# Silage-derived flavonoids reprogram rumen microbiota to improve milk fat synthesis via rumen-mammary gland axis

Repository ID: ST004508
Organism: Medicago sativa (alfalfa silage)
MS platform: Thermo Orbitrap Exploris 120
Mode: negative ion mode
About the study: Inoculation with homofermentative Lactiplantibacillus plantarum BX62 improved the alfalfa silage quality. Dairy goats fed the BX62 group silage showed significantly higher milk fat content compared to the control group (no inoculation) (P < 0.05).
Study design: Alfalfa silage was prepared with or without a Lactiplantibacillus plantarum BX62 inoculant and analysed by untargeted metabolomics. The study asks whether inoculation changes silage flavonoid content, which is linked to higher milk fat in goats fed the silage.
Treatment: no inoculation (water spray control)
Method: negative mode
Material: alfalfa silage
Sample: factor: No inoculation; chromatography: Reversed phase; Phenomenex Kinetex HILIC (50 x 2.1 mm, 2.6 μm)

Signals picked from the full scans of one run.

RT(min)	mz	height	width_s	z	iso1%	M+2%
4.84	75.3737	1.4e6	2	-	-	-
4.85	603.4248	6.8e6	9	1	44	-
4.85	333.2188	4.8e6	3	1	19	34
4.85	468.2950	2.1e6	6	-	-	-
4.85	505.3518	2.1e6	4	1	31	-
4.85	619.2547	1.2e6	2	1	36	-
4.85	649.5027	9.6e5	2	-	-	-
4.86	825.4259	1.3e6	8	1	42	21
4.86	595.4922	1.2e6	2	-	-	-
4.86	597.5080	3.5e6	2	1	37	-
4.86	447.2737	1.9e6	4	1	31	-
4.86	485.3030	1.3e6	3	1	27	38
4.87	442.2947	5.3e6	5	1	34	-
4.87	75.2622	3.8e6	7	-	-	-
4.87	449.3256	3.7e6	3	1	29	-
4.87	795.4135	2.9e6	9	-	-	-
4.87	75.3737	1.4e6	4	-	-	-
4.87	447.3091	9.7e5	4	-	-	-
4.88	389.2894	2.6e6	3	1	30	-
4.88	225.0243	1.6e6	3	-	-	-
4.88	680.3611	1.6e6	7	-	-	-
4.88	385.1278	1.1e6	5	1	27	-
4.88	847.4976	5.5e6	2	1	58	16
4.88	1095.4730	4.1e6	2	1	70	30
4.88	240.0576	3.3e6	3	-	-	-
4.88	605.4401	2.5e6	13	1	40	-
4.88	224.0263	2.5e6	3	-	-	-
4.88	583.2099	2.4e6	4	1	39	31
4.88	241.0555	2.4e6	3	-	-	-
4.88	501.0858	2.1e6	3	1	31	-
4.88	551.1459	1.9e6	3	1	50	30
4.88	524.1100	1.7e6	3	1	38	25
4.88	362.2549	1.4e6	3	-	-	-
4.88	389.1800	1.0e6	9	-	-	-
4.88	394.2718	1.0e6	3	-	-	-
4.88	761.3801	9.9e5	2	1	57	-
4.88	571.4921	9.1e5	2	-	-	-
4.89	315.2527	5.8e6	4	1	20	-
4.89	165.0401	3.6e6	3	-	-	-
4.89	265.0741	2.2e6	9	1	10	-
4.89	279.1953	2.2e6	4	1	21	-
4.89	473.3220	2.0e6	4	1	31	-
4.89	446.3025	1.6e6	4	-	-	-
4.90	229.1799	2.1e6	5	1	18	-
4.90	610.2287	1.3e6	4	1	42	-
4.90	376.2609	3.7e6	2	1	22	26
4.90	417.2629	1.4e6	3	1	43	-
4.91	269.2112	4.8e6	3	1	18	-
4.91	225.1851	4.5e6	3	1	15	-
4.91	367.2474	1.8e6	5	1	27	-
4.91	622.5395	1.0e6	2	-	-	-
4.92	480.3085	2.2e6	5	1	29	35
4.92	406.2714	1.6e6	3	1	27	38
4.92	385.2694	4.0e6	3	1	20	-
4.92	363.2525	2.1e6	3	1	27	-
4.92	412.3053	1.7e6	3	1	26	-
4.92	586.4824	1.5e6	2	-	-	-
4.92	257.2113	1.2e6	4	-	-	-
4.93	428.3366	1.6e6	3	1	28	-
4.93	412.3422	1.5e6	3	1	29	-
4.93	404.2926	1.2e6	3	1	25	-
4.93	469.3153	1.1e6	3	1	29	-
4.93	388.2971	9.5e5	3	-	-	-
4.94	339.2526	7.0e6	4	1	24	-
4.94	251.0949	2.8e6	8	1	10	-
4.94	527.2148	2.5e6	13	-	-	-
4.94	303.0135	1.7e6	9	1	17	-
4.94	379.2142	1.6e6	8	-	-	-
4.94	779.4198	1.5e6	6	1	53	-
4.94	796.4172	1.3e6	9	-	-	-
4.95	839.4043	4.1e6	9	1	47	14
4.95	633.2701	1.7e6	3	1	43	-
4.95	411.1315	1.4e6	9	1	20	-
4.95	750.3867	1.9e6	3	1	53	42
4.97	563.4301	2.1e6	3	1	37	-
4.97	451.3416	9.2e5	4	1	31	-
4.97	599.4091	9.1e5	3	1	36	-
4.97	364.2842	1.2e6	3	-	-	-
4.97	607.4555	1.2e6	8	-	-	-
4.97	400.2609	1.1e6	3	1	28	-
4.97	585.4141	1.1e6	7	1	41	-
4.98	798.3715	9.2e5	3	1	54	46
4.99	213.1852	7.2e6	2	1	13	-
4.99	607.2545	4.0e6	3	1	41	13
4.99	623.2494	1.2e6	2	1	38	-
4.99	313.2734	9.4e5	3	-	-	-
5.00	341.2681	2.2e6	2	1	24	-
5.01	525.3338	1.5e6	2	1	33	-
5.01	647.3773	1.5e6	5	1	34	-
5.01	337.3100	1.4e6	3	1	29	-
5.01	194.9050	1.2e6	3	-	-	-
5.01	329.1873	5.4e6	3	1	26	30
5.01	489.3568	4.7e6	2	1	30	-
5.01	356.2062	2.3e6	3	-	-	-
5.01	373.2037	1.3e6	1	-	-	-
5.01	391.1780	1.2e6	9	-	-	-
5.01	350.2164	9.2e5	6	-	-	-
5.02	587.4296	5.2e6	4	1	36	11
5.02	631.4918	4.9e6	2	1	50	-
5.02	375.1832	3.4e6	9	-	-	-
5.02	656.3532	1.8e6	16	-	-	-
5.02	309.1000	1.4e6	7	-	-	-
5.02	483.1885	1.2e6	4	-	-	-
5.02	393.1362	1.1e6	2	-	-	-
5.02	783.3792	1.0e6	4	-	-	-
5.02	748.3699	9.5e5	2	1	72	-
5.03	471.2943	7.6e6	4	1	28	-
5.03	444.3103	7.0e6	4	1	29	-
5.03	371.3152	2.0e6	19	-	-	-
5.03	312.2537	1.6e6	3	-	-	-
5.03	381.3357	1.6e6	5	-	-	-
5.03	461.2121	1.6e6	4	-	-	-
5.03	1025.4917	1.5e6	6	1	59	-
5.03	439.2681	1.1e6	4	-	-	-
5.03	425.2524	1.1e6	4	-	-	-
5.03	885.4766	1.1e6	4	1	61	50
5.03	581.4399	1.1e6	4	-	-	-
5.03	607.5107	1.0e6	4	-	-	-
5.03	733.3779	9.3e5	6	1	49	-
5.03	869.4814	7.1e6	3	1	58	21
5.03	377.1406	6.3e6	3	1	27	-
5.03	412.2685	2.1e6	6	1	26	-
5.03	410.3257	1.1e6	3	-	-	-
5.03	398.3255	1.0e6	3	-	-	-
5.04	1183.5242	5.2e6	3	1	81	36
5.04	655.3499	3.7e6	23	-	-	-
5.04	355.3203	1.8e6	4	-	-	-
5.04	349.2364	1.3e6	2	-	-	-
5.04	569.2983	1.2e6	15	1	51	-
5.04	440.2783	1.1e6	4	-	-	-
5.04	841.5087	1.1e6	4	-	-	-
5.04	729.6010	1.0e6	4	1	45	-
5.05	1024.6206	1.2e6	3	1	70	-
5.05	829.4735	1.2e6	4	-	-	-
5.05	114.1692	1.2e6	6	-	-	-
5.05	1008.6277	4.0e6	2	1	58	-
5.05	782.3768	2.1e6	4	-	-	-
5.05	521.4190	1.3e6	2	-	-	-
5.06	589.5179	6.7e6	4	1	45	-
5.06	412.3412	2.5e6	4	1	26	-
5.06	277.2472	2.2e6	4	-	-	-
5.06	479.1936	1.4e6	8	-	-	-
5.06	537.4143	1.2e6	3	-	-	-
5.06	605.4757	1.1e6	3	-	-	-
5.07	439.3200	7.0e6	6	1	35	8
5.07	334.2502	3.2e6	2	1	24	38
5.07	576.4977	2.7e6	2	1	39	-
5.07	279.1716	1.9e6	4	-	-	-
5.07	369.2632	1.8e6	4	1	22	-
5.07	307.2034	1.5e6	2	-	-	-
5.07	407.0018	1.2e6	6	-	-	-
5.07	565.4452	1.1e6	6	-	-	-
5.07	363.2295	1.1e6	3	-	-	-
5.07	890.3880	1.1e6	3	1	56	-
5.07	448.3182	1.0e6	3	-	-	-
5.07	793.3998	7.3e6	3	1	41	11
5.07	451.3775	2.5e6	8	1	34	-
5.07	405.0044	1.6e6	5	-	-	-
5.07	327.2887	1.0e6	8	-	-	-
5.07	487.3540	1.0e6	3	-	-	-
5.07	517.4238	9.3e5	3	-	-	-
5.08	813.3566	4.5e6	2	1	62	46
5.08	501.3201	1.7e6	6	1	41	-
5.08	543.4396	1.5e6	2	-	-	-
5.09	240.0578	3.4e6	3	-	-	-
5.09	625.1649	3.1e6	3	1	58	38
5.09	627.2355	2.7e6	7	1	37	35
5.09	224.0263	2.4e6	3	-	-	-
5.09	241.0555	2.2e6	3	-	-	-
5.09	225.0244	1.9e6	3	-	-	-
5.09	297.0457	1.7e6	3	-	-	-
5.09	91.0216	1.3e6	2	-	-	-
5.09	779.3362	1.2e6	2	-	-	-
5.09	165.0401	1.0e6	4	-	-	-
5.09	780.3373	9.9e5	2	1	63	-
5.09	341.2680	1.7e6	3	1	25	-
5.09	654.2544	1.5e6	7	-	-	-
5.10	379.2836	2.1e6	6	1	28	-
5.11	505.4244	1.1e6	3	1	38	-
5.11	360.2659	5.1e6	2	1	23	29
5.11	491.3725	1.6e6	7	1	31	-
5.11	661.3571	1.4e6	5	1	36	-
5.11	606.4844	1.3e6	9	-	-	-
5.11	677.3519	1.2e6	2	-	-	-
5.11	384.3103	1.1e6	3	-	-	-
5.11	340.2840	1.1e6	5	-	-	-
5.11	376.2610	9.4e5	2	-	-	-
5.12	348.2528	3.2e6	4	1	23	-
5.12	455.4090	2.1e6	2	1	28	-
5.13	894.2024	2.8e6	5	1	77	65
5.14	481.1367	5.9e6	10	1	22	-
5.14	867.1834	3.3e6	5	-	-	-
5.14	83.3773	3.3e6	2	-	-	-
5.14	874.3917	2.6e6	3	1	64	26
5.14	579.4975	2.0e6	7	1	39	-
5.14	83.4887	1.5e6	2	-	-	-
5.14	362.2687	1.4e6	2	-	-	-
5.14	81.7111	1.3e6	1	-	-	-
5.14	615.4735	1.3e6	5	1	40	42
5.14	114.2805	1.2e6	3	-	-	-
5.14	832.3448	1.2e6	2	1	60	-
5.14	823.4091	1.0e6	7	1	59	-
5.14	869.1819	3.4e6	5	1	52	42
5.14	114.1692	3.3e6	3	-	-	-
5.14	868.1839	3.1e6	4	-	-	-
5.14	1026.5839	2.0e6	3	-	-	-
5.14	605.2753	1.9e6	2	1	38	-
5.14	90.6117	1.4e6	3	-	-	-
5.14	1129.5382	1.4e6	5	1	66	26
5.14	774.4311	1.3e6	2	1	53	-
5.14	291.2318	1.2e6	3	-	-	-
5.14	337.1641	1.0e6	10	-	-	-
5.14	983.5156	1.0e6	3	1	60	-
5.14	405.2766	9.4e5	4	-	-	-
5.15	134.8941	3.0e6	7	-	-	-
5.15	491.2561	2.0e6	2	2	51	-
5.15	316.2399	1.7e6	3	-	-	-
5.15	564.2666	1.2e6	4	2	52	-
5.16	365.2448	7.5e6	3	1	23	30
5.16	81.6000	6.7e6	2	-	-	-
5.16	389.2895	3.9e6	2	-	-	-
5.16	81.7115	3.2e6	2	-	-	-
5.16	758.4357	3.2e6	2	1	50	12
5.16	858.3971	3.0e6	4	1	58	18
5.16	698.4121	2.2e6	3	1	64	-
5.16	1010.5890	2.0e6	3	1	71	29
5.16	81.8219	1.7e6	2	-	-	-
5.16	84.6022	1.2e6	2	-	-	-
5.16	1075.7070	1.0e6	3	1	71	-
5.16	529.2304	6.0e6	7	1	24	5
5.16	439.2797	3.2e6	4	1	24	-
5.16	527.3498	1.1e6	4	1	34	34
5.16	499.2692	9.8e5	12	-	-	-
5.17	415.3051	9.1e5	2	-	-	-
5.18	365.2809	2.1e6	3	1	29	33
5.18	533.4560	1.6e6	2	1	49	-
5.18	609.5062	1.6e6	2	-	-	-
5.18	391.2602	4.6e6	5	1	23	36
5.18	334.2375	4.4e6	4	1	19	-
5.18	978.6537	3.3e6	2	1	73	28
5.18	406.2579	3.2e6	4	1	33	-
5.18	767.5921	3.1e6	2	1	46	-
5.18	301.0342	2.3e6	5	1	17	-
5.18	620.4633	1.4e6	5	1	37	36
5.18	1089.7220	1.2e6	2	1	72	-
5.18	370.2136	1.2e6	4	-	-	-
5.19	781.6070	6.6e6	2	1	63	14
5.19	445.2214	5.1e6	10	1	24	-
5.19	473.3102	4.5e6	3	1	28	-
5.19	379.1566	3.9e6	3	1	30	-
5.19	702.4746	3.9e6	3	1	43	-
5.19	696.4663	1.8e6	11	-	-	-
5.19	635.5232	1.6e6	2	1	61	-
5.19	686.5321	1.5e6	2	1	51	-
5.19	309.1725	1.3e6	13	-	-	-
5.19	691.4319	1.2e6	5	1	44	-
5.19	446.3257	1.1e6	3	-	-	-
5.20	671.3448	3.7e6	7	1	35	-
5.20	90.6118	3.0e6	4	-	-	-
5.20	421.2248	2.8e6	7	1	25	-
5.20	819.5214	2.1e6	5	1	39	-
5.20	841.5108	2.0e6	4	-	-	-
5.20	301.1199	1.6e6	4	-	-	-
5.20	90.7233	1.2e6	5	-	-	-
5.20	569.2305	3.0e6	4	1	38	35
5.20	490.2250	2.6e6	4	1	39	-
5.20	331.2029	1.6e6	5	-	-	-
5.20	353.1988	1.0e6	12	-	-	-
5.21	378.2633	6.2e6	5	1	26	-
5.21	1067.5146	4.9e6	3	1	72	27
5.21	369.2993	4.3e6	3	1	23	-
5.21	283.0668	2.0e6	9	-	-	-
5.21	557.4561	1.7e6	4	1	36	-
5.22	596.2492	2.0e6	4	1	36	-
5.22	363.2655	1.3e6	3	1	23	-
5.22	284.2213	9.5e5	5	-	-	-
5.23	533.2535	4.7e6	4	1	40	8
5.23	521.4556	3.1e6	2	1	34	-
5.23	313.2737	1.2e6	3	-	-	-
5.23	358.2220	1.1e6	4	-	-	-
5.24	293.1877	1.9e6	5	1	20	38
5.25	373.1674	2.5e6	8	-	-	-
5.25	353.3409	2.1e6	4	1	23	-
5.25	688.5624	1.6e6	9	1	41	39
5.25	793.5417	1.3e6	5	1	44	-
5.26	766.5212	3.2e6	5	1	55	44
5.26	650.4252	1.6e6	6	1	42	-
5.26	533.4558	1.6e6	2	1	36	-
5.26	631.3496	1.4e6	17	1	41	-
5.26	340.2840	1.4e6	3	1	23	-
5.26	495.4399	9.9e5	2	-	-	-
5.26	507.4401	3.4e6	2	1	37	-
5.26	623.4068	2.6e6	5	1	43	26
5.26	289.1928	1.1e6	3	-	-	-
5.26	223.0278	1.0e6	3	-	-	-
5.26	447.2945	9.8e5	3	-	-	-
5.27	313.0772	5.8e6	3	1	22	13
5.27	165.0401	1.8e6	3	-	-	-
5.27	71.6817	1.7e6	2	-	-	-
5.27	863.3751	1.7e6	2	1	71	50
5.27	239.0588	1.3e6	3	-	-	-
5.27	71.9037	1.0e6	2	-	-	-
5.27	297.0459	1.0e6	3	-	-	-
5.27	74.6839	1.0e6	2	-	-	-
5.28	587.4297	1.9e6	8	1	42	-
5.28	699.1833	1.4e6	3	1	58	46
5.29	515.3492	1.9e6	4	1	28	34
5.29	626.4537	1.4e6	4	1	41	25
5.30	555.4399	1.5e6	4	1	37	-
5.30	591.4168	1.5e6	4	1	38	30
5.30	469.2819	1.1e6	5	1	25	35
5.30	293.2473	1.8e6	3	1	25	-
5.32	378.2996	5.0e6	4	1	25	-
5.32	441.2954	2.4e6	3	1	27	-
5.32	487.2796	6.2e6	3	1	30	-
5.32	524.2089	1.9e6	3	1	38	-
5.32	513.2351	1.4e6	7	1	24	-
5.33	455.3109	7.3e6	2	1	27	-
5.33	460.2606	6.8e6	3	1	31	30
5.33	414.2761	3.1e6	3	1	24	29
5.33	492.2404	1.4e6	3	-	-	-
5.33	363.2657	1.4e6	3	-	-	-
5.33	336.2529	9.8e5	4	-	-	-
5.33	662.4527	9.7e5	2	-	-	-
5.34	590.4500	2.2e6	5	1	40	-
5.34	495.3675	1.1e6	3	-	-	-
5.34	469.3071	1.1e6	2	-	-	-
5.35	371.1514	3.8e6	6	1	27	-
5.35	427.1779	2.2e6	8	1	18	-
5.35	650.5342	1.8e6	3	1	35	-
5.35	408.2738	1.3e6	3	-	-	-
5.35	397.2247	1.1e6	4	-	-	-
5.35	723.3033	9.6e5	4	1	45	-
5.35	696.5182	7.0e6	2	1	49	9
5.35	291.2084	6.2e6	3	1	17	17
5.35	349.2367	5.6e6	3	1	20	-
5.35	225.2213	3.6e6	3	1	15	-
5.35	301.0342	3.3e6	4	1	13	-
5.35	365.1952	3.2e6	4	1	19	-
5.35	542.3678	2.8e6	4	1	34	-
5.35	529.4454	2.4e6	4	1	35	-
5.35	1153.5377	2.2e6	4	1	68	27
5.35	433.3303	1.1e6	3	-	-	-
5.35	321.2092	9.6e5	8	-	-	-
5.36	355.1565	5.4e6	3	1	23	-
5.36	957.7122	4.1e6	3	1	62	-
5.36	853.4739	4.0e6	4	1	56	23
5.36	943.6962	3.9e6	3	1	59	26
5.36	967.6967	3.0e6	3	1	64	-
5.36	683.4632	3.0e6	3	1	42	-
5.36	621.4705	2.9e6	2	1	48	13
5.36	985.7425	2.7e6	3	1	54	-
5.36	405.2659	1.8e6	3	1	26	-
5.36	983.7276	1.5e6	3	1	69	-
5.36	971.7261	1.3e6	2	1	55	-
5.36	449.3099	1.2e6	3	-	-	-
5.36	739.5247	1.1e6	3	1	69	-
5.36	567.4613	1.1e6	3	1	38	-
5.36	347.2701	1.1e6	3	-	-	-
5.36	236.0550	1.1e6	3	-	-	-
5.36	565.4445	9.8e5	3	-	-	-
5.36	331.0443	9.8e5	4	-	-	-
5.37	90.6117	7.5e6	4	-	-	-
5.37	839.4926	6.6e6	4	1	40	-
5.37	715.5242	6.3e6	3	1	39	8
5.37	721.5000	6.2e6	3	1	41	15
5.37	671.4631	5.2e6	3	1	45	22
5.37	745.4991	4.6e6	3	1	47	-
5.37	695.4628	4.5e6	3	-	-	-
5.37	285.0392	4.5e6	4	1	19	-
5.37	699.4937	3.6e6	3	1	46	22
5.37	659.4626	2.9e6	3	1	38	-
5.37	693.4467	2.7e6	3	1	42	-
5.37	380.2785	2.4e6	4	1	30	-
5.37	669.4474	2.3e6	3	1	43	-
5.37	743.4839	2.2e6	3	1	42	-
5.37	709.4771	1.7e6	3	1	46	-
5.37	719.4848	1.7e6	3	1	39	-
5.37	941.6815	1.7e6	3	1	60	-
5.37	424.2518	1.6e6	4	1	36	-
5.37	433.2340	1.6e6	3	-	-	-
5.37	465.3047	1.6e6	3	-	-	-
5.37	965.6804	1.6e6	3	1	63	-
5.37	387.2734	1.6e6	5	1	29	-
5.37	801.4797	1.5e6	4	1	52	-
5.37	90.6097	1.2e6	4	-	-	-
5.37	661.4769	1.1e6	3	1	39	-
5.37	813.4808	1.1e6	4	1	61	-
5.37	653.3442	1.1e6	2	-	-	-
5.37	875.5174	9.8e5	5	1	60	-
5.37	733.4994	9.2e5	2	-	-	-
5.37	841.5101	3.9e6	4	1	46	-
5.37	90.7232	3.5e6	3	-	-	-
5.37	395.2190	2.7e6	4	1	18	-
5.37	401.1986	2.6e6	5	1	23	-
5.37	697.4771	2.1e6	3	1	36	-
5.37	829.5134	2.0e6	3	1	48	-
5.37	229.0475	1.8e6	46	-	-	-
5.37	569.4770	1.7e6	3	1	38	-
5.37	847.5573	1.6e6	4	1	50	-
